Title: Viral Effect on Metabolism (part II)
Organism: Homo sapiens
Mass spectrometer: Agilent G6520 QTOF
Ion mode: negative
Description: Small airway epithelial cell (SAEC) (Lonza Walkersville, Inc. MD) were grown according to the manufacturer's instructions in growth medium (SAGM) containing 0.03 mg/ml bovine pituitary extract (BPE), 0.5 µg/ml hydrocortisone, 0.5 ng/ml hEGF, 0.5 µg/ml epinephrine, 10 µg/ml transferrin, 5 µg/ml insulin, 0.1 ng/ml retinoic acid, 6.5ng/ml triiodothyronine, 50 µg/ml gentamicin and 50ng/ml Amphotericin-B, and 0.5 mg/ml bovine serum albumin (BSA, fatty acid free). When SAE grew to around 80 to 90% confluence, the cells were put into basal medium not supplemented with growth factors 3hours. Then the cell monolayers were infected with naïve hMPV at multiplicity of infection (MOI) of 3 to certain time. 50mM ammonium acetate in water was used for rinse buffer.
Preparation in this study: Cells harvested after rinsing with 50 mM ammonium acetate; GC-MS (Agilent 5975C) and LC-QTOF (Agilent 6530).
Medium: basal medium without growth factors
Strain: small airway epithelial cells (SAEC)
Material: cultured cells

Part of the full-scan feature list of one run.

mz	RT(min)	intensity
569.015	10.59	1.1e3
670.361	10.59	1.1e3
451.161	10.61	2.9e3
553.003	10.61	1.8e3
527.151	10.61	1.7e3
718.393	10.61	1.6e3
691.385	10.61	1.6e3
463.003	10.61	1.5e3
611.043	10.61	1.2e3
769.040	10.61	1.1e3
419.049	10.63	2.6e3
705.387	10.63	2.5e3
688.372	10.63	2.2e3
731.408	10.63	2.1e3
315.042	10.63	1.7e3
676.356	10.63	1.4e3
456.198	10.63	1.3e3
776.141	10.63	1.1e3
747.059	10.63	1.0e3
753.063	10.64	3.6e3
411.057	10.64	3.4e3
590.253	10.64	2.5e3
717.400	10.64	2.1e3
672.373	10.64	1.5e3
130.046	10.64	1.4e3
339.047	10.64	1.3e3
538.045	10.64	1.3e3
702.375	10.64	1.1e3
621.333	10.64	1.1e3
329.061	10.64	1.0e3
381.006	10.66	2.7e3
719.399	10.66	1.8e3
715.410	10.66	1.6e3
859.030	10.66	1.4e3
866.450	10.66	1.4e3
793.056	10.68	2.2e3
518.184	10.68	2.2e3
516.063	10.68	1.6e3
732.416	10.68	1.4e3
633.300	10.68	1.3e3
745.418	10.68	1.3e3
568.962	10.68	1.0e3
644.006	10.68	1.0e3
547.210	10.69	3.1e3
432.080	10.69	3.0e3
421.006	10.69	1.8e3
301.057	10.69	1.8e3
448.046	10.69	1.2e3
729.400	10.69	1.1e3
569.033	10.69	1.1e3
646.352	10.69	1.0e3
525.008	10.71	1.0e3
660.947	10.73	2.2e3
263.014	10.73	2.1e3
682.930	10.73	1.9e3
592.956	10.73	1.5e3
254.959	10.73	1.3e3
676.923	10.73	1.3e3
407.027	10.73	1.3e3
616.957	10.73	1.2e3
530.965	10.73	1.1e3
280.979	10.74	2.7e3
526.969	10.74	1.4e3
528.962	10.74	1.2e3
578.020	10.74	1.1e3
371.078	10.74	1.1e3
263.011	10.76	2.1e3
295.972	10.76	1.8e3
262.950	10.76	1.7e3
305.023	10.78	3.6e3
210.038	10.78	3.2e3
99.006	10.78	2.5e3
450.976	10.78	1.6e3
143.021	10.78	1.4e3
354.852	10.78	9.9e2
410.986	10.79	2.7e3
607.378	10.79	1.5e3
444.972	10.79	1.2e3
255.981	10.81	3.6e3
368.975	10.81	3.1e3
232.021	10.81	2.8e3
195.085	10.81	2.5e3
190.010	10.81	2.4e3
416.891	10.81	1.7e3
580.346	10.81	1.5e3
286.903	10.81	1.4e3
129.089	10.81	1.3e3
247.982	10.81	1.3e3
307.113	10.81	1.1e3
242.947	10.83	1.6e3
218.985	10.83	1.4e3
367.118	10.83	1.4e3
353.016	10.83	1.0e3
310.931	10.84	3.5e3
440.859	10.84	2.7e3
376.906	10.84	2.7e3
280.976	10.84	2.3e3
361.946	10.84	2.1e3
392.934	10.84	1.8e3
180.952	10.84	1.7e3
255.028	10.84	1.7e3
238.959	10.84	1.2e3
458.909	10.84	1.1e3
354.123	10.84	1.0e3
164.978	10.86	3.1e3
350.868	10.86	2.8e3
289.073	10.86	2.7e3
434.856	10.86	1.6e3
222.931	10.86	1.6e3
387.025	10.86	1.5e3
480.970	10.86	1.2e3
419.048	10.86	1.2e3
466.955	10.86	1.1e3
82.975	10.86	1.1e3
449.283	10.86	1.0e3
375.005	10.86	9.9e2
360.991	10.88	1.6e3
546.824	10.88	1.5e3
401.935	10.88	1.3e3
277.019	10.88	1.2e3
522.807	10.88	1.2e3
286.102	10.88	1.1e3
473.280	10.88	1.1e3
329.984	10.88	1.0e3
467.909	10.88	9.9e2
189.943	10.88	9.8e2
506.831	10.89	2.9e3
246.898	10.89	2.1e3
434.947	10.89	2.0e3
258.985	10.89	1.9e3
824.723	10.89	1.3e3
628.772	10.89	1.0e3
612.795	10.91	2.2e3
416.842	10.91	2.0e3
456.835	10.91	1.7e3
563.321	10.91	1.7e3
339.040	10.91	1.5e3
225.080	10.91	1.4e3
562.798	10.91	1.3e3
540.819	10.91	1.2e3
352.860	10.93	2.3e3
330.981	10.93	1.8e3
222.929	10.93	1.7e3
456.832	10.93	1.6e3
262.947	10.93	1.5e3
392.863	10.93	1.2e3
354.857	10.94	1.3e3
382.983	10.94	1.0e3
427.019	10.94	1.0e3
417.268	10.96	1.0e3
255.025	10.98	1.9e3
254.958	10.98	1.7e3
339.041	10.99	1.7e3
302.948	10.99	1.3e3
430.973	10.99	1.1e3
261.062	11.01	1.6e3
165.014	11.01	1.2e3
208.026	11.01	1.2e3
275.053	11.01	1.0e3
156.954	11.03	3.0e3
177.984	11.04	1.7e3
162.961	11.04	1.7e3
434.945	11.04	1.2e3
387.027	11.06	1.4e3
328.894	11.06	1.1e3
582.363	11.06	1.0e3
333.066	11.08	2.7e3
568.954	11.08	2.2e3
163.049	11.08	1.7e3
253.072	11.08	1.6e3
608.946	11.08	1.2e3
394.976	11.08	1.1e3
365.254	11.08	1.1e3
584.933	11.08	1.0e3
263.067	11.09	3.6e3
313.185	11.09	3.6e3
345.075	11.09	1.6e3
419.149	11.09	1.4e3
307.026	11.09	1.3e3
349.093	11.09	1.2e3
309.025	11.09	1.2e3
511.321	11.09	1.1e3
285.047	11.11	3.6e3
309.102	11.11	2.2e3
205.053	11.11	2.2e3
372.998	11.11	1.6e3
269.040	11.11	1.5e3
305.066	11.11	1.5e3
415.065	11.11	1.5e3
353.178	11.11	1.4e3
459.306	11.11	1.3e3
663.363	11.11	1.2e3
462.990	11.13	3.6e3
146.046	11.13	3.1e3
203.056	11.13	2.9e3
502.983	11.13	2.5e3
518.958	11.13	1.2e3
439.026	11.13	1.2e3
459.146	11.13	1.1e3
275.051	11.13	9.9e2
373.054	11.14	1.8e3
529.288	11.14	1.1e3
494.972	11.14	1.1e3
180.952	11.18	1.9e3
174.059	11.18	1.5e3
473.283	11.18	1.4e3
334.134	11.18	1.3e3
354.854	11.18	1.0e3
217.084	11.18	1.0e3
345.080	11.21	1.8e3
254.961	11.21	1.6e3
178.983	11.23	1.3e3
410.985	11.24	1.3e3
208.029	11.24	1.0e3
262.949	11.26	1.6e3
365.249	11.26	1.1e3
238.959	11.26	1.1e3
286.099	11.26	1.0e3
98.952	11.28	2.0e3
235.180	11.28	1.4e3
449.291	11.28	1.0e3
310.877	11.29	3.4e3
330.981	11.29	1.6e3
222.932	11.29	1.5e3
276.942	11.29	1.2e3
217.088	11.29	1.1e3
249.034	11.31	2.9e3
263.011	11.31	1.6e3
174.954	11.31	1.3e3
480.966	11.31	1.1e3
275.054	11.31	1.1e3
380.979	11.33	1.1e3
513.292	11.33	1.0e3
345.001	11.34	2.0e3
205.055	11.34	1.9e3
487.282	11.34	1.7e3
134.973	11.36	1.8e3
410.992	11.36	1.2e3
475.292	11.38	1.1e3
343.127	11.38	1.1e3
176.928	11.39	1.2e3
430.970	11.39	1.2e3
582.363	11.41	1.6e3
244.905	11.43	2.5e3
344.964	11.44	1.9e3
345.078	11.44	1.6e3
253.075	11.44	1.5e3
514.296	11.44	1.1e3
209.069	11.46	1.9e3
494.960	11.48	1.1e3
325.024	11.49	1.5e3
412.996	11.49	1.4e3
513.296	11.49	1.2e3
220.065	11.51	1.5e3
473.280	11.51	1.4e3
194.940	11.53	2.3e3
132.996	11.53	1.0e3
286.102	11.54	1.2e3
412.993	11.54	1.2e3
462.276	11.54	1.0e3
391.237	11.54	1.0e3
208.028	11.56	9.8e2
330.980	11.58	1.9e3
461.289	11.58	1.7e3
663.356	11.58	1.6e3
225.080	11.58	1.3e3
529.290	11.58	1.2e3
249.037	11.59	3.4e3
281.249	11.59	1.3e3
517.279	11.59	1.2e3
339.037	11.61	1.5e3
514.298	11.61	1.4e3
478.966	11.61	1.2e3
245.049	11.61	1.1e3
283.065	11.61	1.0e3
386.814	11.61	9.9e2
373.001	11.63	1.7e3
333.066	11.63	1.3e3
368.914	11.63	1.2e3
366.844	11.63	1.0e3
262.074	11.63	1.0e3
174.059	11.64	2.2e3
209.069	11.64	2.1e3
205.053	11.64	1.6e3
347.212	11.64	1.0e3
434.293	11.66	1.8e3
245.053	11.66	1.5e3
201.063	11.66	1.4e3
609.354	11.66	1.2e3
258.987	11.66	1.1e3
271.084	11.68	1.9e3
302.945	11.68	1.4e3
394.973	11.68	1.2e3
192.032	11.68	1.1e3
349.038	11.68	1.0e3
263.062	11.69	3.2e3
254.958	11.69	2.2e3
307.028	11.69	1.7e3
253.215	11.69	1.2e3
475.291	11.69	1.2e3
165.020	11.69	1.1e3
301.024	11.69	1.0e3
358.169	11.71	1.6e3
494.296	11.71	1.2e3
468.274	11.71	1.0e3
270.937	11.73	1.5e3
345.087	11.73	1.4e3
309.105	11.73	1.2e3
494.964	11.73	1.1e3
408.277	11.73	1.1e3
112.985	11.73	1.1e3
313.183	11.74	1.4e3
366.843	11.74	1.4e3
243.075	11.76	3.0e3
235.181	11.76	1.7e3
597.405	11.76	1.4e3
371.185	11.76	1.1e3
351.094	11.76	1.0e3
354.851	11.76	1.0e3
388.974	11.76	9.9e2
262.954	11.78	3.1e3
267.035	11.78	1.8e3
286.914	11.78	1.7e3
517.283	11.78	1.3e3
432.813	11.78	1.1e3
318.919	11.78	1.1e3
326.904	11.78	1.0e3
225.083	11.78	1.0e3
372.997	11.79	1.3e3
635.357	11.79	1.2e3
334.143	11.79	1.2e3
275.104	11.81	1.4e3
238.901	11.81	1.2e3
181.000	11.83	3.2e3
663.356	11.83	1.4e3
328.984	11.83	1.1e3
488.278	11.84	1.5e3
273.022	11.84	1.3e3
254.878	11.84	1.1e3
323.000	11.84	1.1e3
592.329	11.84	1.0e3
344.970	11.86	1.8e3
205.057	11.86	1.3e3
259.068	11.86	1.2e3
365.237	11.86	1.1e3
449.288	11.88	1.9e3
463.284	11.88	1.5e3
238.905	11.88	1.5e3
473.278	11.88	1.2e3
665.339	11.88	1.2e3
448.786	11.88	1.0e3
263.059	11.91	2.2e3
262.073	11.91	1.3e3
417.269	11.91	1.1e3
255.022	11.91	1.1e3
444.969	11.91	1.0e3
279.041	11.93	1.5e3
225.080	11.93	1.3e3
471.262	11.93	1.2e3
326.851	11.94	2.3e3
278.925	11.94	1.9e3
180.954	11.94	1.5e3
173.957	11.94	1.5e3
174.956	11.94	1.3e3
502.258	11.94	1.1e3
214.939	11.96	3.4e3
192.957	11.96	2.6e3
388.815	11.96	1.1e3
350.863	11.96	1.0e3
270.925	11.98	1.7e3
196.987	11.98	1.4e3
352.860	11.98	1.4e3
201.061	11.98	1.3e3
253.073	11.99	1.8e3
281.248	11.99	1.2e3
325.014	11.99	1.2e3
448.794	11.99	1.1e3
444.248	11.99	1.0e3
253.216	12.03	1.1e3
192.957	12.04	3.4e3
360.932	12.04	1.6e3
503.271	12.04	1.5e3
235.180	12.06	1.8e3
505.272	12.06	1.2e3
205.066	12.06	1.2e3
583.350	12.06	1.0e3
220.941	12.08	2.2e3
448.265	12.08	1.2e3
222.887	12.08	1.1e3
302.889	12.09	1.4e3
236.916	12.11	1.5e3
432.263	12.11	1.3e3
352.864	12.11	1.2e3
196.924	12.11	1.0e3
263.103	12.11	1.0e3
194.942	12.13	2.0e3
223.020	12.13	1.6e3
211.065	12.14	1.5e3
318.862	12.14	1.1e3
165.023	12.16	1.3e3
